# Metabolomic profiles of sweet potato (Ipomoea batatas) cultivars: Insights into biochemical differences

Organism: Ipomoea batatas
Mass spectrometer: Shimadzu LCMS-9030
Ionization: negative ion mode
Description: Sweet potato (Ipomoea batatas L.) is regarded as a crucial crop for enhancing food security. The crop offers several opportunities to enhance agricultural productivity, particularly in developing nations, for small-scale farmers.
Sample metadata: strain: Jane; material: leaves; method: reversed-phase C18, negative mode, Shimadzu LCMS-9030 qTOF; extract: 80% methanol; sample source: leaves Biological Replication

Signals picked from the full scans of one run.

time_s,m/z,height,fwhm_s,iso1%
467,896.6407,1.6e3,8,-
467,421.7299,1.6e3,2,68
467,451.0210,1.2e3,15,-
467,421.7149,1.2e3,1,-
467,443.9408,1.1e3,2,-
467,479.2983,2.8e3,15,-
467,450.0353,1.7e3,13,54
467,896.6765,1.5e3,1,-
467,446.7876,1.3e3,2,-
467,422.0413,1.2e3,3,-
467,421.4444,1.1e3,4,-
467,449.6310,3.2e3,14,67
467,449.5170,2.3e3,15,-
467,449.8307,1.6e3,13,-
467,897.6852,1.6e3,1,-
467,447.0295,1.6e3,1,-
467,421.7618,1.5e3,3,-
467,450.0042,1.4e3,12,-
467,450.4699,1.3e3,13,-
467,449.9347,1.3e3,12,47
467,870.6391,1.3e3,4,-
467,450.5642,1.2e3,13,-
468,447.6514,3.4e3,9,-
468,451.2561,2.1e3,7,-
468,445.5207,1.8e3,3,-
468,444.4779,1.7e3,1,-
468,446.0957,1.6e3,2,-
468,446.9214,1.5e3,6,-
468,449.4887,1.5e3,12,-
468,445.1795,1.3e3,3,-
468,451.0537,1.2e3,15,-
468,449.5977,3.5e3,11,-
468,421.9411,2.1e3,2,-
468,450.6168,1.4e3,14,-
468,449.7574,2.8e3,2,27
468,421.8026,2.7e3,3,-
468,896.6883,2.0e3,2,-
468,546.2331,1.8e3,14,-
468,979.4402,1.5e3,13,-
468,444.3664,1.4e3,2,-
